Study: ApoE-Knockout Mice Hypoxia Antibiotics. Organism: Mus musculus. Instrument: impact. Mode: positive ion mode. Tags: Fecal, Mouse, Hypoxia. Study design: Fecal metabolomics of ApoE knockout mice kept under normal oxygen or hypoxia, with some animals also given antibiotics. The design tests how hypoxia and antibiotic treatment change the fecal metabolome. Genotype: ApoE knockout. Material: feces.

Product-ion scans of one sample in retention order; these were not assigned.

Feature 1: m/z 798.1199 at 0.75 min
m/z | INTENSITY
86.0770 | 9
133.0651 | 7
160.0745 | 100
161.0830 | 16
177.1021 | 14
215.1473 | 8
226.9805 | 7
363.0539 | 8
456.0909 | 7
472.2376 | 8
519.5323 | 8
622.0320 | 23
659.9700 | 8
744.2191 | 7

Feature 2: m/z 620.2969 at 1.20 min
m/z | INTENSITY
290.9289 | 6
331.9538 | 13
351.9597 | 10
393.9707 | 25
395.9668 | 11
413.9760 | 17
415.9722 | 13
455.9872 | 16
457.9792 | 7
475.9930 | 25
477.9880 | 44
540.0053 | 100
541.0101 | 13
558.0165 | 33

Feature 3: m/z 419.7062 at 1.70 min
m/z | INTENSITY
86.0945 | 17
110.0707 | 17
116.0685 | 20
120.0805 | 100
129.1046 | 16
136.0735 | 20
143.0793 | 21
158.0928 | 47
173.1277 | 26
175.1164 | 19
185.0869 | 17
215.1130 | 23
221.1284 | 15
406.2036 | 30

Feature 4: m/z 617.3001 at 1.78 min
m/z | INTENSITY
129.1033 | 36
141.0650 | 41
143.0804 | 68
187.0706 | 46
201.1232 | 62
231.0622 | 43
258.1418 | 33
302.0938 | 57
363.1867 | 100
373.1345 | 59
444.1738 | 39
477.9879 | 31
540.0054 | 57
549.2812 | 32

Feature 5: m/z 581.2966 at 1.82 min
m/z | INTENSITY
102.0900 | 18
110.0732 | 18
120.0838 | 22
201.0916 | 18
202.0814 | 100
228.1373 | 15
261.1571 | 25
268.1292 | 30
273.1184 | 50
274.1189 | 19
286.1433 | 16
311.1698 | 16
457.2763 | 24
501.3350 | 33

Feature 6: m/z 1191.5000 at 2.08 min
m/z | INTENSITY
337.2513 | 11
462.2664 | 100
463.2693 | 31
464.2648 | 9
478.2598 | 8
480.2765 | 66
481.2810 | 22
498.2872 | 62
499.2896 | 17
516.2975 | 16
1013.5775 | 12
1031.5850 | 13
1032.5920 | 8
1111.5443 | 7

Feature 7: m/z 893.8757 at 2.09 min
m/z | INTENSITY
319.2412 | 5
337.2506 | 19
338.2540 | 5
462.2660 | 100
463.2685 | 28
464.2673 | 6
478.2619 | 7
480.2765 | 44
481.2787 | 13
482.2747 | 4
498.2856 | 24
499.2899 | 7
516.2991 | 6

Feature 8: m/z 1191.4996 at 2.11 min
m/z | INTENSITY
337.2525 | 11
462.2666 | 100
463.2686 | 31
464.2666 | 8
480.2767 | 79
481.2801 | 23
498.2869 | 61
499.2893 | 19
516.2965 | 14
1013.5806 | 13
1014.5806 | 9
1031.5837 | 11
1032.5844 | 7
1111.5404 | 9

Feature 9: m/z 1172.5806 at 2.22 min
m/z | INTENSITY
343.1650 | 9
344.1695 | 5
462.2655 | 4
468.2487 | 4
591.3163 | 75
592.3195 | 31
593.3310 | 100
594.3343 | 41
595.3417 | 15

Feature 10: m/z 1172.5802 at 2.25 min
m/z | INTENSITY
343.1653 | 8
462.2643 | 55
463.2683 | 11
464.2823 | 15
465.2809 | 6
480.2766 | 29
498.2868 | 32
499.2911 | 7
516.2938 | 10
591.3145 | 100
592.3165 | 30
593.3303 | 87
594.3342 | 41
595.3439 | 15

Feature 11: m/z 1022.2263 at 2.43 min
m/z | INTENSITY
337.2519 | 7
355.2625 | 82
356.2654 | 21
373.2729 | 100
374.2764 | 23
391.2826 | 13

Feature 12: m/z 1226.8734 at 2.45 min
m/z | INTENSITY
337.2521 | 5
355.2631 | 51
356.2661 | 11
373.2739 | 100
374.2767 | 22
391.2833 | 12

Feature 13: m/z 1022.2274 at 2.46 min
m/z | INTENSITY
337.2489 | 11
338.2538 | 7
343.2631 | 4
355.2629 | 81
356.2660 | 30
357.2711 | 5
373.2731 | 100
374.2769 | 31
375.2848 | 5
391.2820 | 19
392.2909 | 6
520.2972 | 4

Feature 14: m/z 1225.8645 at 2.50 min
m/z | INTENSITY
337.2516 | 5
353.2467 | 7
355.2631 | 49
356.2658 | 11
371.2572 | 14
373.2738 | 100
374.2768 | 23
389.2681 | 15
391.2839 | 92
392.2873 | 21
407.2783 | 22
408.2816 | 6
817.5794 | 12
818.5833 | 6

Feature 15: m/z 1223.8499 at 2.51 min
m/z | INTENSITY
337.2519 | 5
355.2631 | 42
356.2661 | 10
371.2575 | 12
373.2737 | 100
374.2769 | 18
389.2680 | 10
391.2838 | 85
392.2863 | 16
407.2775 | 17
817.5787 | 9
818.5832 | 5

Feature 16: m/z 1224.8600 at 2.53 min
m/z | INTENSITY
337.2517 | 6
355.2629 | 46
356.2658 | 12
371.2573 | 10
373.2734 | 100
374.2766 | 20
389.2674 | 8
391.2836 | 77
392.2867 | 18
407.2780 | 13
817.5791 | 11
818.5833 | 5

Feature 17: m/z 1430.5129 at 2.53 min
m/z | INTENSITY
337.2516 | 5
355.2624 | 38
356.2652 | 13
371.2586 | 8
373.2731 | 85
374.2768 | 25
389.2663 | 6
391.2837 | 100
392.2861 | 21
393.2895 | 5
407.2775 | 16
408.2840 | 4
817.5793 | 19
818.5830 | 10

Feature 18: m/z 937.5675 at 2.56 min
m/z | INTENSITY
355.2628 | 34
371.2573 | 13
373.2718 | 44
389.2698 | 10
391.2794 | 17
395.2936 | 21
396.2982 | 16
397.3091 | 30
398.3109 | 11
407.2765 | 12
413.3047 | 100
414.3073 | 38
415.3190 | 40
416.3218 | 10

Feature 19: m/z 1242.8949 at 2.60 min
m/z | INTENSITY
355.2635 | 8
373.2747 | 100
374.2774 | 23
391.2840 | 9
426.3211 | 28
427.3239 | 6
431.2767 | 4
799.5717 | 5
817.5817 | 21
818.5839 | 12

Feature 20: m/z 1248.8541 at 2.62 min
m/z | INTENSITY
355.2628 | 10
356.2654 | 8
373.2736 | 61
374.2771 | 44
375.2798 | 13
426.3198 | 19
427.3241 | 17
431.2769 | 100
432.2804 | 23
449.2869 | 17
818.5842 | 12
819.5862 | 9
839.5618 | 24
840.5654 | 14

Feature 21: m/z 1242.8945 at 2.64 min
m/z | INTENSITY
355.2632 | 22
356.2662 | 6
373.2741 | 100
374.2768 | 23
391.2833 | 10
426.3209 | 48
427.3240 | 10
431.2762 | 11
799.5696 | 4
817.5805 | 22
818.5835 | 11

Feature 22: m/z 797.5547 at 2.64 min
m/z | INTENSITY
245.1536 | 6
247.1682 | 4
335.2354 | 6
337.2509 | 6
343.2636 | 4
353.2469 | 17
354.2495 | 5
355.2631 | 100
356.2656 | 24
371.2574 | 17
373.2729 | 83
374.2765 | 20
389.2677 | 20
390.2704 | 5

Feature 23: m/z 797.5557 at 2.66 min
m/z | INTENSITY
245.1554 | 6
335.2361 | 5
337.2506 | 7
353.2468 | 26
354.2499 | 5
355.2624 | 100
356.2654 | 27
357.2727 | 5
371.2564 | 19
372.2622 | 4
373.2726 | 69
374.2766 | 18
389.2668 | 22
390.2712 | 8

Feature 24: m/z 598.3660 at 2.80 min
m/z | INTENSITY
180.1023 | 100
181.1055 | 17
303.1701 | 12
304.1728 | 4

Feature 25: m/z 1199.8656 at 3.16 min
m/z | INTENSITY
415.2808 | 100
416.2832 | 28
417.2868 | 4
433.2897 | 13
807.5740 | 6

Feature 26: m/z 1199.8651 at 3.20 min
m/z | INTENSITY
415.2822 | 100
416.2849 | 25
433.2921 | 23
434.2953 | 6
807.5729 | 16
808.5762 | 8

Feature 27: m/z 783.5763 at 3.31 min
m/z | INTENSITY
123.1188 | 8
125.0642 | 8
146.9838 | 11
175.1440 | 11
184.0738 | 100
242.1673 | 9
337.2526 | 31
338.2588 | 15
355.2629 | 95
356.2649 | 18
357.2781 | 17
358.2806 | 11
373.2717 | 16
374.2767 | 16

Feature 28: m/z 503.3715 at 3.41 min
m/z | INTENSITY
107.0880 | 11
114.0857 | 10
124.0153 | 11
140.0669 | 17
149.1257 | 10
159.1207 | 20
241.1292 | 23
247.2010 | 10
251.1859 | 11
390.2182 | 10
450.2092 | 10
485.3583 | 30
501.3633 | 15
503.3681 | 100

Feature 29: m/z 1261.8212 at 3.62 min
m/z | INTENSITY
104.1064 | 34
184.0716 | 6
459.2465 | 24
460.2510 | 9
496.3339 | 11
510.3524 | 5
518.3193 | 100
519.3248 | 34
520.3223 | 6
1013.6508 | 25
1014.6533 | 17
1015.6631 | 5

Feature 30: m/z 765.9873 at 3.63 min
m/z | INTENSITY
86.0947 | 8
104.1069 | 63
146.9798 | 11
164.9934 | 4
184.0727 | 17
313.2734 | 15
459.2484 | 100
460.2538 | 20
461.2551 | 6
496.3264 | 8
515.3038 | 6
518.3192 | 58
519.3245 | 32
763.4818 | 5

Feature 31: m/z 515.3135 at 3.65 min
m/z | INTENSITY
104.1072 | 44
146.9816 | 30
184.0727 | 4
313.2729 | 33
415.2187 | 4
459.2469 | 100
460.2488 | 12

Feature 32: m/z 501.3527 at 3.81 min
m/z | INTENSITY
111.0707 | 9
149.0978 | 12
158.9601 | 9
184.0708 | 13
185.0796 | 18
233.1302 | 9
286.2149 | 9
441.2444 | 9
443.2202 | 11
443.2513 | 11
460.2430 | 11
485.3110 | 11
498.3317 | 9
501.3511 | 100

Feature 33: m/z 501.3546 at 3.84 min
m/z | INTENSITY
89.0604 | 8
124.0420 | 7
130.1093 | 7
146.9801 | 8
167.0598 | 7
173.1396 | 7
184.0708 | 9
185.0779 | 9
201.1605 | 7
277.1810 | 20
284.0850 | 7
444.2637 | 8
499.3143 | 10
501.3554 | 100

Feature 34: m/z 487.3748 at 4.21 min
m/z | INTENSITY
106.0641 | 5
120.0818 | 5
123.0991 | 5
137.1317 | 5
149.0928 | 5
149.1341 | 7
161.1366 | 6
184.1438 | 5
188.0829 | 6
215.1005 | 5
234.1252 | 5
240.1139 | 6
421.2688 | 6
487.3728 | 100

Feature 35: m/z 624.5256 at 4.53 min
m/z | INTENSITY
323.2550 | 100
324.2584 | 22
477.9877 | 4
540.0054 | 11
558.0152 | 4
622.0285 | 73

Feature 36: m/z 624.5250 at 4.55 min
m/z | INTENSITY
323.2555 | 38
324.2583 | 7
393.9691 | 4
477.9887 | 7
540.0040 | 16
558.0169 | 5
622.0286 | 100

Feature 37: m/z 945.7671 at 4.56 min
m/z | INTENSITY
110.0697 | 7
126.0169 | 8
286.0719 | 7
323.2539 | 20
324.2482 | 9
337.2728 | 8
345.2374 | 100
346.2416 | 13
347.2380 | 8
480.2848 | 12
498.2671 | 7
641.5305 | 8
644.0035 | 7
781.2679 | 8

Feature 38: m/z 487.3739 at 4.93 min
m/z | INTENSITY
107.0695 | 5
197.0807 | 11
226.9524 | 4
273.2123 | 5
300.2896 | 4
321.2817 | 5
335.2018 | 5
425.1881 | 5
485.3233 | 10
485.3578 | 7
487.3721 | 100

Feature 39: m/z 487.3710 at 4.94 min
m/z | INTENSITY
84.9776 | 4
123.0791 | 4
158.1051 | 5
167.9851 | 5
185.0802 | 4
201.1605 | 4
209.0198 | 3
226.1055 | 4
321.2747 | 5
323.3033 | 4
444.2863 | 4
470.3804 | 4
485.3604 | 7
487.3680 | 100

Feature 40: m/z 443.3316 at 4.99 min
m/z | INTENSITY
133.0981 | 4
137.1365 | 3
149.0638 | 3
149.0961 | 10
163.0891 | 3
165.0899 | 9
255.2114 | 3
259.1747 | 3
259.9960 | 3
292.1669 | 3
327.1316 | 3
359.2964 | 3
441.2779 | 3
443.3322 | 100

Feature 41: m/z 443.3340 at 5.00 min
m/z | INTENSITY
81.0677 | 4
105.0740 | 3
106.0622 | 3
133.0813 | 3
139.1188 | 5
149.0964 | 9
149.1343 | 4
165.0906 | 11
189.1662 | 4
201.0392 | 3
216.9887 | 4
259.2003 | 3
261.1319 | 8
443.3333 | 100

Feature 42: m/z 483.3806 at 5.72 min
m/z | INTENSITY
107.0489 | 11
151.0739 | 8
165.0967 | 8
169.1020 | 7
187.0744 | 5
193.0920 | 8
218.0578 | 8
264.1459 | 5
321.2777 | 19
322.2808 | 11
481.3525 | 6
483.3790 | 100

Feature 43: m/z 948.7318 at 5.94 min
m/z | INTENSITY
146.9839 | 5
184.0735 | 5
485.3578 | 100
486.3616 | 34
487.3671 | 10

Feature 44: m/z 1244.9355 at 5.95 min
m/z | INTENSITY
86.0975 | 10
146.9821 | 21
164.9944 | 10
184.0709 | 8
577.5150 | 8
599.4996 | 21
600.5029 | 11
723.4217 | 7
723.4933 | 22
724.5010 | 17
782.5653 | 100
783.5663 | 30
784.5732 | 27
785.5833 | 7

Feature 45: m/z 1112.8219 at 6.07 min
m/z | INTENSITY
146.9815 | 35
184.0740 | 8
577.5176 | 9
578.5165 | 10
599.5001 | 23
600.4575 | 7
600.5021 | 9
723.4922 | 37
724.4991 | 27
756.5568 | 9
782.5640 | 100
783.5692 | 28
784.5228 | 8
784.5776 | 21

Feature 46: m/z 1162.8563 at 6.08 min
m/z | INTENSITY
146.9810 | 52
184.0733 | 61
578.5232 | 12
599.5037 | 11
600.5026 | 25
723.4905 | 43
724.4462 | 18
724.4974 | 14
725.4978 | 12
782.5638 | 100
783.5709 | 52
784.5685 | 21
785.5844 | 13
797.6067 | 11

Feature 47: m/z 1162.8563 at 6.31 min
m/z | INTENSITY
86.0966 | 12
146.9814 | 33
164.9878 | 9
184.0728 | 52
198.0878 | 15
599.4956 | 28
600.5009 | 9
723.4925 | 41
724.4929 | 16
725.5172 | 11
760.5862 | 12
782.5646 | 100
783.5687 | 53
784.5663 | 14

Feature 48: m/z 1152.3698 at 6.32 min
m/z | INTENSITY
146.9835 | 20
184.0735 | 100
185.0767 | 8
198.0687 | 6
599.5032 | 11
723.4859 | 14
724.5040 | 12
756.5493 | 11
760.5870 | 31
761.5929 | 12
762.5825 | 7
782.5674 | 60
783.5704 | 32
784.5812 | 9

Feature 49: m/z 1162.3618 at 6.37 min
m/z | INTENSITY
146.9817 | 45
184.0721 | 41
185.0759 | 9
577.5229 | 15
599.4962 | 16
600.5125 | 9
723.4879 | 50
724.4937 | 16
749.5043 | 11
760.5806 | 11
782.5676 | 100
783.5680 | 52
784.5685 | 19
808.5939 | 9

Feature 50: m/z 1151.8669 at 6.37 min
m/z | INTENSITY
146.9824 | 11
184.0730 | 100
185.0762 | 9
577.5247 | 6
599.5038 | 15
723.4945 | 20
724.4985 | 12
756.5496 | 12
757.5581 | 9
760.5850 | 28
761.5893 | 11
782.5632 | 38
783.5699 | 16
784.5791 | 6

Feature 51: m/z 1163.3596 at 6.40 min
m/z | INTENSITY
146.9822 | 26
184.0736 | 68
577.5161 | 9
578.5157 | 8
599.4978 | 20
723.4894 | 30
724.4945 | 10
756.5612 | 9
782.4205 | 11
782.5666 | 100
783.5671 | 55
784.5718 | 13
785.5787 | 9
808.5839 | 9

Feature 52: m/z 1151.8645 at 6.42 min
m/z | INTENSITY
146.9819 | 20
184.0732 | 100
577.5140 | 5
599.5035 | 8
601.5044 | 5
723.4923 | 13
724.4957 | 5
756.5507 | 9
760.5783 | 25
761.5929 | 16
774.5921 | 5
782.5691 | 32
783.5713 | 17
784.5736 | 10

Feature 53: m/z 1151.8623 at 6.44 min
m/z | INTENSITY
146.9808 | 17
184.0733 | 100
185.0767 | 7
577.5126 | 9
599.4941 | 9
600.4993 | 6
723.4934 | 10
724.4984 | 10
756.5440 | 8
760.5875 | 24
761.5941 | 7
782.5672 | 42
783.5723 | 30
784.5682 | 7

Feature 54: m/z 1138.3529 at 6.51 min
m/z | INTENSITY
104.1127 | 8
146.9805 | 35
184.0735 | 100
185.0742 | 16
697.4788 | 11
723.4897 | 13
728.4468 | 8
734.5684 | 23
756.5511 | 19
757.5529 | 11
760.5788 | 16
761.5784 | 12
782.5631 | 30
783.5621 | 25

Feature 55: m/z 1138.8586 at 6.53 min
m/z | INTENSITY
146.9814 | 24
184.0727 | 100
185.0786 | 17
577.5180 | 9
600.4807 | 9
723.4935 | 17
725.5113 | 8
734.5707 | 8
756.5472 | 22
757.5541 | 13
760.5836 | 14
761.5764 | 11
782.5637 | 33
783.5673 | 12

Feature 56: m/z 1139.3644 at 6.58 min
m/z | INTENSITY
146.9819 | 14
184.0730 | 100
185.0745 | 10
600.5074 | 10
601.4997 | 9
697.4708 | 8
723.4942 | 11
734.5694 | 9
735.5652 | 9
756.5471 | 20
760.5833 | 13
761.5819 | 7
782.5641 | 27
783.5644 | 18

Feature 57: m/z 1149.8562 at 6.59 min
m/z | INTENSITY
146.9805 | 16
184.0731 | 100
198.0852 | 5
599.4987 | 11
697.4783 | 8
723.4917 | 13
724.5026 | 6
756.5500 | 7
757.5592 | 5
760.5875 | 31
761.5837 | 15
782.5632 | 55
783.5690 | 20
784.5698 | 9

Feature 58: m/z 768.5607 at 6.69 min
m/z | INTENSITY
146.9816 | 19
184.0738 | 100
185.0758 | 7
577.5187 | 7
585.4871 | 4
599.4987 | 10
723.4966 | 7
724.4986 | 6
760.5779 | 6

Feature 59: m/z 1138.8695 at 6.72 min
m/z | INTENSITY
146.9815 | 33
184.0729 | 100
599.4982 | 11
669.4536 | 8
697.4821 | 7
734.5577 | 10
756.5480 | 20
760.7604 | 6
761.5981 | 15
782.4627 | 8
782.5177 | 8
782.5702 | 26
783.4893 | 7
783.5601 | 13

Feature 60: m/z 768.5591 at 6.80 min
m/z | INTENSITY
124.9989 | 6
146.9814 | 48
184.0733 | 100
185.0770 | 5
186.0778 | 6
504.3448 | 4
563.4993 | 5
565.5262 | 4
587.4858 | 4
588.5034 | 5
600.5098 | 5
723.4912 | 11
756.5490 | 4
760.5767 | 7

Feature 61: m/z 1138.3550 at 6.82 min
m/z | INTENSITY
146.9810 | 26
184.0728 | 100
185.0753 | 18
198.0853 | 8
573.4863 | 9
695.4788 | 8
723.4879 | 16
724.5035 | 10
734.5513 | 14
756.5579 | 13
760.5899 | 12
761.5888 | 11
782.5667 | 21
783.5508 | 14

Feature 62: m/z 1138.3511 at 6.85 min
m/z | INTENSITY
146.9838 | 22
184.0739 | 100
185.0794 | 17
551.4941 | 9
574.4840 | 9
723.4919 | 15
734.5695 | 15
754.5226 | 16
756.5527 | 14
757.5677 | 13
760.5953 | 18
761.5784 | 17
782.5628 | 34
783.5652 | 24

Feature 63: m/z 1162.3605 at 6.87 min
m/z | INTENSITY
146.9815 | 20
164.9908 | 13
184.0736 | 86
577.5178 | 15
599.5009 | 18
600.5064 | 16
723.4929 | 37
724.4926 | 31
760.5495 | 13
760.5889 | 10
782.5687 | 100
783.5710 | 50
784.5761 | 19
808.5740 | 20

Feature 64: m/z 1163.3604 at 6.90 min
m/z | INTENSITY
146.9816 | 55
184.0734 | 100
185.0756 | 12
577.5259 | 10
599.5013 | 21
723.4923 | 21
724.4892 | 17
725.5059 | 8
760.5803 | 8
782.5646 | 88
783.5715 | 39
784.5743 | 11
786.5966 | 9
808.5833 | 11

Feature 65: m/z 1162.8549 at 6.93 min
m/z | INTENSITY
146.9824 | 42
184.0727 | 63
577.5132 | 14
599.5013 | 25
600.5034 | 14
723.4908 | 49
724.5020 | 19
760.5703 | 14
761.5808 | 14
782.5656 | 100
783.5729 | 34
784.5767 | 10
786.5781 | 12
808.5821 | 16

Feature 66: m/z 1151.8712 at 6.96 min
m/z | INTENSITY
86.0983 | 10
146.9817 | 27
164.9925 | 9
184.0738 | 100
198.0897 | 7
599.5046 | 24
600.5076 | 9
723.4910 | 28
756.5485 | 12
760.5857 | 26
761.5923 | 17
782.5638 | 56
783.5666 | 22
784.5713 | 15

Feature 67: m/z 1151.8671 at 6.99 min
m/z | INTENSITY
146.9828 | 24
184.0737 | 100
185.0744 | 6
577.5283 | 6
599.4915 | 8
723.4915 | 21
754.5078 | 8
759.5783 | 6
760.5879 | 31
761.5867 | 19
770.5740 | 7
782.5677 | 45
783.5656 | 12
784.5713 | 6

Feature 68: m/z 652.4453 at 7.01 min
m/z | INTENSITY
118.1002 | 12
133.0883 | 10
178.1185 | 10
184.0721 | 20
218.1539 | 84
219.1605 | 41
264.2876 | 10
278.2785 | 12
282.2730 | 16
300.2941 | 13
435.1894 | 13
435.3001 | 100
436.3022 | 49
437.3123 | 13

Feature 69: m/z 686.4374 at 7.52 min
m/z | INTENSITY
98.0984 | 3
175.1449 | 3
208.1084 | 2
246.8165 | 2
282.2769 | 6
283.2807 | 4
300.2611 | 2
391.2147 | 2
514.3131 | 3
663.6445 | 2
665.6167 | 3
684.0471 | 2
684.4316 | 3
686.4387 | 100

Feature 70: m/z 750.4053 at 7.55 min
m/z | INTENSITY
97.1049 | 8
146.9791 | 10
184.0728 | 44
185.0777 | 9
286.1570 | 8
439.2183 | 11
466.3040 | 9
695.4780 | 14
709.3818 | 100
710.3167 | 20
710.3820 | 58
711.3784 | 45
712.3754 | 30
747.3583 | 8

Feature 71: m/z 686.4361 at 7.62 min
m/z | INTENSITY
115.0751 | 18
177.1097 | 17
264.2520 | 16
282.2783 | 37
283.2703 | 19
300.2876 | 17
313.2817 | 27
380.2212 | 19
554.3441 | 32
560.3334 | 16
639.1682 | 18
667.6467 | 18
669.9641 | 18
686.4374 | 100

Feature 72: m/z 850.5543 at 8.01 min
m/z | INTENSITY
146.9826 | 90
164.9945 | 14
184.0740 | 19
577.5233 | 22
599.3879 | 11
599.5016 | 36
600.5088 | 12
723.4926 | 62
724.4518 | 10
724.4982 | 21
725.5031 | 12
782.5655 | 100
783.5723 | 54
784.5656 | 16

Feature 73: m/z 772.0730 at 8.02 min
m/z | INTENSITY
86.0985 | 10
146.9811 | 9
158.9669 | 15
184.0724 | 100
185.0753 | 18
195.0014 | 10
204.0944 | 12
216.9178 | 12
226.9492 | 89
227.9500 | 10
252.2593 | 7
362.9265 | 17
430.9085 | 10
587.4965 | 7
